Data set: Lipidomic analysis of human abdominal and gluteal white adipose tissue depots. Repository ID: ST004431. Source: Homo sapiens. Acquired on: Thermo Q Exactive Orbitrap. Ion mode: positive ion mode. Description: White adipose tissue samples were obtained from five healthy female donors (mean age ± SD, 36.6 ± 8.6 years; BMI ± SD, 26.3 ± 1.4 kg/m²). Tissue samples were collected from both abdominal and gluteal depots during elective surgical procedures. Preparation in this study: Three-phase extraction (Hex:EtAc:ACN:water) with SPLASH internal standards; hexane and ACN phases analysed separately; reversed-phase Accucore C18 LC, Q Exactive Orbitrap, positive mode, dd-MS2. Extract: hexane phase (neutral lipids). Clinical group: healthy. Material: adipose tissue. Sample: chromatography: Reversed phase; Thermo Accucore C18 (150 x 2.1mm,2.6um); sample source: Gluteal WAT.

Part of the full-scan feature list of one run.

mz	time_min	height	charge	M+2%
286.908	29.42	8.7e4	-	-
655.571	29.42	8.2e4	-	-
257.136	29.47	8.3e4	-	-
365.106	29.47	7.5e4	-	-
835.766	29.47	7.4e4	-	-
330.009	29.51	1.7e5	-	-
282.280	29.51	7.2e4	-	-
625.238	29.60	2.4e5	-	-
319.285	29.60	1.1e5	-	-
582.510	29.60	8.9e4	-	-
570.438	29.60	7.7e4	-	-
687.203	29.60	7.6e4	-	-
538.800	29.64	1.5e5	-	-
294.241	29.64	8.2e4	-	-
303.158	29.69	7.9e4	-	-
336.239	29.69	7.5e4	-	-
513.420	29.73	1.2e5	-	-
273.262	29.73	1.2e5	-	-
670.563	29.73	9.1e4	-	-
672.526	29.73	8.4e4	-	-
846.486	29.73	7.7e4	-	-
333.335	29.73	7.5e4	-	-
385.179	29.73	7.1e4	-	-
565.819	29.78	9.2e4	-	-
426.219	29.78	8.1e4	-	-
281.212	29.78	7.1e4	-	-
392.937	29.78	6.7e4	-	-
251.163	29.82	1.0e5	-	-
619.353	29.82	9.7e4	-	-
684.578	29.82	7.9e4	-	-
845.801	29.82	7.3e4	-	-
271.116	29.82	6.6e4	-	-
542.929	29.82	6.4e4	-	-
429.262	29.86	1.9e5	-	-
688.522	29.86	7.7e4	-	-
432.281	29.86	7.0e4	-	-
572.489	29.91	7.5e4	-	-
830.730	29.91	7.4e4	-	-
267.232	30.00	9.8e4	-	-
536.803	30.04	1.6e5	-	-
